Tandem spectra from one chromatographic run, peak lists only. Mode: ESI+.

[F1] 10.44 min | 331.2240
Mass      Int.
329.3911  51
329.1888  53
297.1917  36
287.1761  27
275.1422  26
275.1191  68
273.1484  30
260.1329  47
257.1113  56
252.7766  41
247.1440  35
240.2659  100
202.1828  17
198.1392  53
191.0676  22
189.1083  42
174.1203  44
172.8881  35
160.1185  49
123.1046  14
109.1023  59

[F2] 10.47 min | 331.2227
Mass      Int.
329.1907  84
329.1348  53
328.2039  45
307.9657  52
288.7975  60
277.1500  86
274.1528  57
273.1699  74
271.1457  53
263.9121  41
263.1593  60
263.1173  67
261.1034  64
261.0777  60
244.0623  69
240.2898  41
240.2682  81
209.1127  76
193.1229  97
193.0814  64
187.1156  74
174.0915  72
149.1363  100
133.0177  43
129.9867  45
128.9563  79
122.0668  53
92.0570   60

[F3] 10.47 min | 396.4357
Mass      Int.
356.3114  46
354.2031  42
333.2859  41
316.9935  43
286.2999  37
284.2998  100
281.2906  36
267.2856  34
267.1522  33
259.1773  38
237.1389  34
221.1064  41
218.0509  34
215.1276  38
201.0891  34
198.1309  36
197.1599  32
196.2025  40
189.0947  39
175.0329  35
172.1718  74
168.1709  41
166.1482  33
161.0568  32
142.1304  33
128.1146  39
123.1179  32
107.0850  39

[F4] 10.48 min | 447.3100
Mass      Int.
445.3642  100
445.2783  81
445.2363  55
445.1959  38
429.3038  39
399.2335  38
389.1896  37
385.3003  37
384.2930  37
380.1761  42
379.2336  45
375.3289  37
343.2392  36
335.2287  36
335.1768  39
334.7448  39
305.1640  41
300.3675  35
280.1936  52
259.0237  47
246.0785  37
237.1165  37
207.1030  39
195.0918  36
179.0744  35
158.9681  37
109.0900  40
107.0808  38

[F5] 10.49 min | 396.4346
Mass      Int.
394.3976  42
394.3504  69
394.2407  55
359.1887  46
337.1745  57
329.0232  45
328.1140  52
309.2106  53
307.1840  55
301.3480  43
284.2929  100
271.9954  47
256.2642  55
242.2500  59
239.1374  56
228.2245  62
215.0314  45
195.1030  47
183.1242  63
178.1833  51
164.1456  49
158.9647  53
155.0047  42
144.1426  46
132.1035  47
116.1030  41
115.0759  45
113.9641  43

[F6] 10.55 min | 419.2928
Mass      Int.
417.2922  78
417.2472  100
371.2357  42
361.2726  37
359.2126  35
359.1598  37
357.2800  46
351.2189  36
349.2224  53
347.2142  45
333.1612  69
313.1873  36
299.1979  42
292.1342  36
283.1285  39
277.1390  36
261.1442  41
249.1839  39
249.0870  36
237.0998  35
232.1430  35
222.1634  35
221.1559  36
202.1397  42
155.0714  39
123.1131  40
123.0358  35
101.9631  50

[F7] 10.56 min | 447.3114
Mass      Int.
445.8018  37
445.3584  100
445.2753  69
445.2460  31
429.2287  28
400.2319  35
389.2271  39
389.1682  31
386.2016  28
377.2036  28
337.1255  35
321.1769  31
309.1392  31
279.1805  30
277.1390  56
273.3055  27
249.0273  34
247.1150  27
233.1084  30
223.1107  32
220.2127  37
192.0845  30
188.9802  42
179.0949  29
178.9831  27
178.0629  28
125.1398  33
123.0402  33

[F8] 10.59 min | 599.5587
Mass      Int.
597.5247  83
597.4798  88
597.3835  100
564.8587  49
558.5658  58
543.3619  68
542.5015  42
541.4952  59
531.3087  39
464.4030  41
462.3250  42
459.3982  42
445.3681  43
445.2938  39
397.2712  45
383.1726  39
351.2266  40
319.1828  40
315.1843  39
303.2328  45
260.9547  40
256.9575  39
226.9534  80
193.0836  64
183.1370  41
163.1469  41
158.9627  83
126.1327  45

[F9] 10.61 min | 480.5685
Mass      Int.
478.3810  76
478.2773  100
477.2906  78
464.5234  80
436.4908  73
359.1650  57
320.3405  54
304.1946  54
295.1592  59
282.3064  89
279.1616  49
277.1434  59
274.1165  60
260.2519  49
256.2728  48
251.1718  56
237.1470  52
228.2338  54
221.1242  54
179.1382  49
171.0038  52
165.0871  70
137.0582  51
123.1157  60
123.0414  69
121.0989  60
109.0991  52
98.0951   54

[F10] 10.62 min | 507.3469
Mass      Int.
505.5130  41
505.3299  100
504.4067  17
504.3726  15
492.5498  33
447.3272  15
445.3723  17
445.3304  21
445.2909  21
443.3401  14
419.3120  24
401.4528  15
381.2025  15
379.1752  27
335.2656  16
331.2543  15
303.1887  17
284.2997  20
282.3124  21
270.3171  23
256.2648  52
254.2815  24
203.1690  16
194.2031  19
193.1954  18
161.1326  19
123.1290  17
123.1135  16

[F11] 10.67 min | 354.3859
Mass      Int.
338.3719  52
337.3605  76
335.1868  47
298.3127  100
289.0592  53
284.3013  58
282.2206  53
267.2900  39
225.2403  34
219.1642  60
217.0830  68
216.9159  35
209.0819  60
181.1237  41
176.0991  42
155.1044  51
154.0823  57
152.8692  65
141.0959  38
138.1234  48
127.1146  41
125.1208  47
123.1207  41
112.1159  63
110.0988  77
109.1008  58
102.0965  84
95.0858   32

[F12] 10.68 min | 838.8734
Mass      Int.
836.7402  23
771.8549  16
704.1180  16
702.8656  52
635.8798  15
634.8846  60
566.8928  100
508.5627  16
499.9190  15
496.9995  20
495.5698  24
495.2749  17
494.5669  94
431.9541  15
430.9150  72
420.9268  14
415.1806  14
413.0138  25
385.0868  17
311.9723  14
272.9063  20
261.1045  17
253.1545  18
226.9513  62
188.1197  19
175.1250  14
173.0748  15
139.0935  16

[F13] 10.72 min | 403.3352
Mass      Int.
401.3012  94
401.2666  100
387.2547  78
387.1704  75
349.1833  69
345.2360  97
343.2210  72
333.1956  75
319.2166  62
317.2634  62
317.2102  75
317.0401  62
314.2113  63
294.1293  78
285.1027  60
276.1606  62
273.1735  66
258.7741  72
249.1354  66
235.1256  88
216.1129  75
175.0700  60
158.9623  78
157.8926  78
157.1008  59
152.0897  93
123.0475  63
120.1024  71

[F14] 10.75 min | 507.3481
Mass      Int.
505.5059  15
505.3321  100
504.9677  12
504.4107  15
504.3808  12
504.3328  12
492.5510  17
475.5413  13
474.7734  11
391.2060  12
371.1697  12
353.2152  12
351.2019  11
284.2854  16
282.3171  24
275.1096  13
258.2730  12
257.2657  16
256.2679  33
255.2863  18
254.2872  19
249.1793  11
235.1314  15
205.0858  11
161.1353  13
150.0981  12
135.1150  13
101.0711  12

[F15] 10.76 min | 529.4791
Mass      Int.
527.8882  34
527.4454  100
527.4038  37
527.3602  76
526.6461  31
526.5347  31
511.3400  30
501.3470  35
489.3771  33
481.8731  33
473.3780  30
461.4372  30
457.3617  29
443.3692  48
441.2978  32
403.3297  33
402.7583  36
397.2371  33
377.2209  31
329.0088  31
324.3394  33
306.2255  30
295.1267  31
259.0558  36
235.1249  33
227.0924  35
226.9508  52
157.0833  29

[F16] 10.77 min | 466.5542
Mass      Int.
464.3707  48
464.3092  83
464.2729  64
464.2328  37
463.3106  100
446.3096  66
431.7885  37
399.4748  37
355.1753  36
353.1676  38
351.1581  39
344.2255  37
336.2808  41
335.1909  37
309.1696  36
299.2759  38
275.1599  40
237.1093  40
236.1375  58
221.1516  44
207.1380  40
187.0864  41
180.0805  42
178.0882  36
161.1433  37
135.1107  38
134.9997  59
119.0862  38

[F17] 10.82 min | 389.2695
Mass      Int.
387.2411  100
359.1930  55
344.2332  61
341.2081  50
334.2330  50
333.1459  49
331.1922  54
331.1436  56
307.3320  55
306.1712  49
296.1000  66
295.1418  60
291.1751  48
262.1514  49
261.1450  50
257.7710  52
251.1236  52
236.1291  55
219.0972  51
215.1964  52
207.0902  46
193.0827  60
185.1296  55
178.0944  48
177.0812  49
148.0122  54
139.0334  51
97.0199   60

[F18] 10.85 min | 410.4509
Mass      Int.
408.4257  62
408.3031  68
373.2783  48
352.2076  54
341.1680  48
335.1837  74
321.1552  45
295.1558  46
287.0871  46
280.0721  55
247.1679  54
243.1323  65
240.2670  55
228.0669  56
214.1672  62
209.1174  62
195.1074  63
181.0819  55
179.1027  59
179.0681  57
172.1684  65
167.1032  50
163.1441  48
158.1506  100
144.1777  59
136.0853  50
107.0884  54
96.0754   50

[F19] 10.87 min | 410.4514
Mass      Int.
408.1961  25
342.3579  27
342.1701  29
311.2504  24
310.1383  32
293.2043  27
293.1736  25
283.0590  28
276.2690  27
265.1064  25
264.2127  29
261.1064  28
255.1522  25
254.2501  27
223.0965  24
207.2058  32
203.1801  32
193.0784  27
191.1006  24
186.1828  25
172.1705  31
165.1669  34
159.1151  25
159.0347  27
158.1540  100
156.1389  28
155.0317  26
153.1293  27

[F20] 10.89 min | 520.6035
Mass      Int.
518.5529  96
518.4828  45
518.4226  100
518.3907  64
518.3347  76
518.2767  41
517.8868  44
517.4394  68
506.5265  57
500.2880  49
486.7932  45
485.6872  51
481.2441  65
434.2899  42
407.2614  47
333.1999  46
319.2239  48
279.1259  45
277.1774  47
261.1975  44
247.1199  41
226.8290  43
195.0967  41
193.0886  46
181.1289  42
172.1176  42
123.0433  42
122.0320  40

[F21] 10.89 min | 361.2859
Mass      Int.
359.2567  22
359.2049  24
345.2083  24
319.0746  31
305.1787  27
299.1553  22
291.1913  27
277.1674  26
275.2060  30
267.1206  23
265.1270  36
263.1279  34
259.1172  23
239.8403  24
223.1777  28
223.1302  25
206.1251  28
189.1638  24
165.0526  28
163.0742  21
158.9610  100
155.0670  31
145.1820  25
143.0840  30
142.9697  26
125.0294  23
121.1037  23
46.9697   43

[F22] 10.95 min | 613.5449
Mass      Int.
611.5046  100
610.7442  23
568.2305  22
555.5817  23
543.5046  22
527.4560  28
491.5562  28
487.4213  24
463.2142  26
419.1763  21
410.2350  23
403.2244  26
346.2370  23
333.0726  31
323.0760  21
317.2213  21
289.1773  21
284.2602  21
282.3154  35
259.2838  24
226.9512  33
224.0885  21
210.1306  26
205.1233  23
205.0833  25
135.0089  29
128.0902  31
109.1027  21

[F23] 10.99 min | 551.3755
Mass      Int.
549.3907  100
549.3531  92
548.8788  54
548.3534  67
507.5825  57
507.2776  54
483.3766  53
462.2750  56
437.2966  53
365.1992  57
349.1381  52
330.2949  55
305.1638  76
295.0990  53
293.2556  74
291.2311  55
282.3104  86
276.2648  68
275.2380  57
269.2383  66
268.3006  67
258.2840  54
255.2905  95
254.2848  71
163.1626  68
161.1351  56
158.9618  52
135.1125  54

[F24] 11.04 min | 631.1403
Mass      Int.
629.5411  58
629.4744  17
629.4333  11
628.6006  13
628.5309  26
627.5415  23
627.3218  10
612.5393  18
611.5390  10
611.5286  14
594.8418  9
571.4095  11
568.5539  9
561.4269  9
529.4542  9
475.3327  9
362.9181  11
351.1644  11
309.1125  10
294.9382  13
240.1727  13
226.9520  100
188.1026  9
165.0879  10
158.9616  13
123.0385  16
109.1045  9
97.0695   12

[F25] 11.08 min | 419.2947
Mass      Int.
417.3733  44
417.3033  100
417.2597  49
417.2255  52
417.2009  47
405.9281  30
373.2729  32
371.2337  32
362.2370  29
361.2933  29
359.2535  45
357.3194  28
349.1887  32
331.2418  33
317.2633  29
315.2104  28
308.1547  29
308.1162  32
292.1425  31
277.1503  30
269.0003  32
263.0951  33
207.1317  38
195.0919  27
193.0828  40
192.1121  37
161.0924  30
158.9598  31

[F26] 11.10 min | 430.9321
Mass      Int.
429.3121  31
429.2632  16
429.1848  12
428.3379  12
421.9604  11
414.1834  11
372.2939  11
371.2463  14
363.2024  19
321.2079  13
319.1779  18
303.2072  11
263.1216  11
259.1334  11
245.1466  12
236.0977  11
235.1476  13
226.9496  35
205.0436  11
190.0601  12
172.9883  11
160.9665  18
159.9689  12
158.9633  100
147.0249  12
133.0664  12
123.0433  12
111.0029  12

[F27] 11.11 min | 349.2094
Mass      Int.
347.2157  100
331.1939  49
304.1610  44
303.1864  42
302.2721  47
296.7642  53
294.2221  50
294.1743  51
293.1716  54
293.1409  53
291.1473  41
287.2313  47
276.1479  54
266.1522  47
263.1281  54
260.9661  42
259.1366  65
252.1326  53
251.0750  44
249.1297  45
237.1142  45
235.1231  51
235.0926  45
213.8342  60
213.0055  56
211.0926  47
151.0902  53
150.0668  64

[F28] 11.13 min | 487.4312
Mass      Int.
485.3931  63
485.3528  84
485.3215  84
485.1830  57
484.3694  66
470.2491  57
433.3863  61
431.3368  80
427.2057  100
417.2664  55
375.2529  51
374.2511  57
361.2805  59
351.3483  57
347.1748  57
341.2040  52
336.8284  51
296.3220  51
291.1541  66
277.1311  59
255.1279  54
217.1151  51
215.1313  57
177.0882  68
158.9659  53
139.0747  52
135.0066  54
90.9796   53

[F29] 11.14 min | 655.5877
Mass      Int.
653.5826  72
653.5323  73
653.4008  63
652.4174  41
640.7751  35
583.3896  42
555.4881  40
551.4471  37
549.6165  36
529.4603  37
448.2827  37
438.2852  36
431.4328  38
431.3584  35
417.3814  39
385.1208  37
347.1897  35
331.1142  36
327.0198  44
319.1884  40
293.1715  40
277.1775  37
259.0116  38
245.9356  43
235.1658  40
228.9504  34
226.9504  100
158.9652  40

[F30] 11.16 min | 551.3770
Mass      Int.
549.4086  71
549.3615  100
548.3956  78
536.5877  62
534.5688  63
505.3035  69
493.5654  62
486.4500  85
481.2686  78
435.1068  62
351.2544  73
349.2392  69
324.6516  65
311.2161  68
309.1654  63
295.0962  62
274.2620  64
270.3108  65
266.2198  67
257.0672  65
236.1319  72
233.1105  60
226.2539  60
209.0757  63
205.0973  71
144.0018  60
136.1326  65
125.0225  64

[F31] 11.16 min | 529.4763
Mass      Int.
527.4421  56
527.4013  85
527.3220  73
527.1993  48
526.8611  41
526.3268  49
518.0581  48
472.3741  53
469.2862  49
458.2961  50
453.7822  44
431.2402  44
429.3683  44
417.3765  100
355.1370  61
311.1845  43
291.2147  51
283.2674  46
275.0900  41
249.1045  47
237.1065  51
227.2545  49
226.9587  41
204.0753  51
179.1252  49
163.1248  42
158.9616  60
111.1222  50

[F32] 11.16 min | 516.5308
Mass      Int.
514.5287  67
514.4692  56
514.4011  76
514.3500  99
513.3979  100
513.3362  53
464.1179  52
459.4004  59
457.3209  70
452.2741  52
447.3436  59
431.2005  58
404.2378  53
389.2803  62
371.2224  59
365.1881  61
307.2331  52
303.2048  63
275.1230  53
265.1039  54
236.1370  52
226.9557  83
193.0872  55
174.9410  68
174.0366  61
172.1119  53
158.9649  70
107.9674  53

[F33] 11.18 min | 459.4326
Mass      Int.
457.3316  80
457.2991  77
457.2548  74
443.3293  41
443.2883  43
411.6809  41
402.3253  41
401.3045  63
399.1974  57
393.2251  43
393.1932  41
392.2370  38
389.2468  76
344.2452  38
331.1771  41
301.1464  37
293.1729  46
277.1724  59
273.0917  40
261.1476  38
249.1405  39
237.1063  43
219.1243  43
193.0780  100
181.0929  36
153.0674  43
123.0380  59
122.0532  41

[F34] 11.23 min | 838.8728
Mass      Int.
835.7183  14
798.4498  13
703.7050  15
702.8658  13
702.4490  12
634.8783  15
566.8925  32
557.4184  12
542.4814  12
503.3731  12
498.9073  15
496.5622  12
430.9152  100
405.3435  14
383.1982  14
383.0618  12
381.2292  16
366.0867  12
362.9281  37
327.2211  12
294.9349  13
279.1191  13
227.9590  13
226.9533  55
210.0930  14
183.2108  13
158.9627  20
153.0511  14

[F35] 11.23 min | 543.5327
Mass      Int.
541.5031  100
541.4266  59
541.3428  77
540.4390  29
515.3712  31
502.3153  26
485.4633  32
485.2779  32
483.4174  28
483.3794  41
477.2705  28
473.3961  26
452.5370  29
445.2879  30
401.2904  28
335.2191  29
309.1727  32
273.0769  32
235.1353  27
217.1179  27
205.1260  26
193.1317  32
167.0761  39
135.1221  35
132.9910  25
121.1014  26
109.1006  26
101.8994  27

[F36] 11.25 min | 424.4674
Mass      Int.
422.4433  58
421.2492  49
394.7746  65
375.2722  48
366.1937  46
349.1990  55
322.3540  55
311.1781  55
297.3371  67
296.3237  52
291.3002  50
264.0555  50
251.1254  45
251.0875  48
235.1335  46
228.2310  45
201.2031  49
200.2215  48
200.1987  48
197.1131  46
181.0754  100
175.1073  46
172.1697  48
158.1031  57
121.1016  53
108.0865  44
107.0955  62
100.1132  44

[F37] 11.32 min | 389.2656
Mass      Int.
387.2871  51
387.2401  100
384.6531  33
372.2477  38
359.2416  40
331.1817  32
331.1511  33
307.8969  33
291.1469  34
287.1536  37
283.2076  33
268.0876  33
263.1260  33
261.1396  32
241.0842  36
231.8566  36
221.1131  36
216.1103  36
205.0834  39
203.1077  36
192.0711  34
188.9859  38
178.9865  34
160.9967  33
142.1261  37
117.0898  31
103.9733  31
101.0554  35

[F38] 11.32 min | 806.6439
Mass      Int.
804.8916  34
804.5783  33
803.6611  42
803.5969  38
721.5042  37
627.4731  32
522.6264  32
522.5854  35
509.5829  40
508.5869  71
495.5847  47
480.5687  31
467.1594  32
447.2855  32
430.9175  71
403.3426  40
363.2157  34
362.9334  49
281.1414  38
270.9893  42
238.1081  33
226.9530  100
224.2524  35
172.1515  31
158.9668  48
150.1302  38
135.0089  36
132.0672  32

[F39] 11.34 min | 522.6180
Mass      Int.
520.5795  100
520.3745  7
520.3272  7
520.3089  6
497.3886  4
491.2818  4
478.3277  5
474.8429  4
460.3307  4
457.2654  5
450.2065  5
417.2382  4
389.2585  5
385.2849  4
283.3227  8
282.3122  6
281.1108  5
270.3094  5
268.3022  6
255.2864  4
254.1428  4
201.1741  5
193.1951  4
182.1291  4
177.1355  4
165.0931  5
151.1485  5
123.1166  7

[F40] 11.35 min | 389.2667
Mass      Int.
387.2419  100
387.2129  89
373.1999  51
371.1955  36
361.2317  34
333.1618  55
329.1786  35
329.1497  45
325.2220  33
305.2512  33
303.1960  41
299.2029  44
286.1690  39
263.1565  45
255.1433  40
246.1536  40
241.1331  40
235.1273  39
233.1187  35
195.0975  53
193.0733  33
188.9773  33
179.0585  42
178.9867  36
160.9282  33
153.0484  40
136.1163  39
124.0851  38

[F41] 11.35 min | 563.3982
Mass      Int.
561.4957  20
561.4487  36
561.4054  15
561.3870  30
561.3731  29
561.3423  36
561.2876  16
560.5004  28
511.5460  18
495.3400  15
495.2565  14
389.2723  14
389.1820  16
361.2090  14
349.2316  15
336.3639  14
307.1542  14
307.0691  13
305.2373  13
284.2946  21
263.1274  15
254.2856  25
253.0968  14
226.9513  100
226.8646  13
223.0941  14
158.9635  77
87.9561   18

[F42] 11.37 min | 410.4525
Mass      Int.
408.2515  30
355.0800  14
345.0923  12
321.2030  14
307.1627  13
297.1505  16
259.0906  12
236.1344  14
226.1482  17
222.1137  15
221.1152  16
214.2147  14
207.1314  12
186.1853  97
185.8436  14
185.0494  12
177.1298  14
172.1679  22
168.1759  13
164.9164  13
159.1562  20
158.1532  100
140.9558  13
140.1459  24
132.9855  16
95.1028   13
84.0395   12
56.9237   14

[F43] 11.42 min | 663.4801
Mass      Int.
661.5858  30
661.4946  47
661.4381  55
660.5861  36
660.4957  33
650.3813  31
608.3923  55
607.3935  100
593.4200  32
593.3715  45
552.3268  44
551.3303  51
496.2708  53
495.2597  70
410.4420  31
379.2023  42
362.9264  38
322.2027  30
295.1299  30
284.2996  30
277.1400  36
251.1276  31
226.9508  50
207.1057  33
177.0849  36
158.9643  48
123.0816  32
117.8725  31

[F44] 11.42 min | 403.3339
Mass      Int.
401.3014  100
349.1716  56
345.2202  74
345.1924  63
343.1799  56
338.9308  58
336.1882  68
317.0325  60
313.1392  68
293.1330  71
277.1632  62
276.2130  71
267.1164  73
263.1193  59
255.1477  64
254.1742  56
235.1253  64
213.1064  55
209.1041  55
199.0003  56
191.0650  75
180.9810  62
165.0811  71
163.1500  59
111.0465  56
109.1065  95
109.0317  86
101.0610  73

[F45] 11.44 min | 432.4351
Mass      Int.
430.3222  17
430.2898  17
395.2545  17
375.2144  30
373.3234  24
364.2475  18
363.2221  22
363.1771  17
349.2487  18
333.2159  18
321.2052  27
319.1874  24
317.1286  18
305.1733  16
293.1688  21
291.1284  17
285.2291  16
277.1491  19
265.1339  18
251.1254  28
250.1815  19
249.1091  32
245.1511  19
217.0756  17
205.2018  18
159.9633  19
158.9617  100
151.0793  19

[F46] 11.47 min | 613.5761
Mass      Int.
611.9133  33
611.5350  100
611.3278  38
583.3799  21
515.4766  26
411.4369  18
410.4246  25
400.9797  27
390.4325  26
389.2928  39
381.2296  19
362.9634  19
356.0768  32
350.3605  18
322.8940  18
319.2201  23
291.2224  19
282.2992  26
269.1418  18
269.0014  19
235.1261  19
226.9487  27
219.1000  18
216.0994  20
200.0308  18
139.0075  21
123.0421  20
109.0268  19

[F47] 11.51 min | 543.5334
Mass      Int.
542.0304  25
541.4967  100
541.4272  43
541.4035  45
541.3452  73
526.4630  25
526.4276  28
512.3244  27
485.4093  30
470.5539  26
421.2150  25
417.2976  26
410.2419  32
353.8286  28
349.2721  25
347.1884  27
326.2489  28
278.1914  25
249.1068  29
221.1952  28
211.0976  24
190.9742  27
177.1140  32
158.8342  30
152.0698  26
147.1112  24
120.1066  30
107.0848  26

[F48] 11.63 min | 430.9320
Mass      Int.
429.2947  28
429.2480  42
390.2242  23
389.2576  20
375.2787  22
371.2195  20
370.2767  20
363.1887  22
331.1978  19
329.2375  20
303.1487  21
297.1351  20
293.1209  30
289.2254  30
289.1747  20
265.1763  22
263.1964  24
253.0822  26
230.1060  20
226.9468  39
225.7430  20
210.1113  21
192.1024  19
170.1891  19
158.9630  100
133.9735  25
111.0835  28
90.9731   25

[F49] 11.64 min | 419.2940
Mass      Int.
417.3812  42
417.2884  100
374.2552  46
359.2570  54
359.2231  53
354.2496  50
350.1855  42
345.1976  47
293.1302  92
278.1797  41
278.1432  48
277.1714  45
264.1337  48
256.0801  45
247.1632  52
235.1238  41
235.0567  44
220.1029  43
195.9867  45
191.1051  45
189.1319  42
171.9489  44
168.0382  46
165.0791  41
158.9611  43
142.0583  48
129.0708  47
125.0572  47

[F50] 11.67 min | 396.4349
Mass      Int.
394.2502  58
378.4098  64
377.2051  69
365.0610  65
329.2119  57
326.0575  65
321.2094  60
298.2990  60
284.2938  100
284.1244  65
282.3123  63
268.1218  78
239.1582  60
237.1555  76
209.0834  54
203.1032  61
191.0342  60
188.9793  58
188.0065  60
172.8851  56
160.9730  54
152.0645  69
135.1075  56
131.1690  67
125.0198  57
123.0436  79
115.0734  61
111.0777  58

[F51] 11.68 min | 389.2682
Mass      Int.
387.6826  51
387.2812  48
387.2280  100
373.2374  67
342.1957  55
319.1585  59
282.1756  56
277.0999  52
261.1095  54
248.2339  61
234.1220  48
233.0846  56
223.1411  61
215.1186  56
204.8972  56
203.1120  82
189.0863  71
181.0719  54
177.0132  61
175.0380  60
144.9775  49
131.9578  59
123.0582  50
121.9677  67
121.0988  52
119.0899  52
115.0757  54
103.9526  55

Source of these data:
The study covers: Acropora, Porites
Instrument: maXis
Transect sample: C
Setting: Starbuck island
Material: coral or algae tissue disc
Extract: 70% methanol
Method: maXis qTOF positive mode
Project: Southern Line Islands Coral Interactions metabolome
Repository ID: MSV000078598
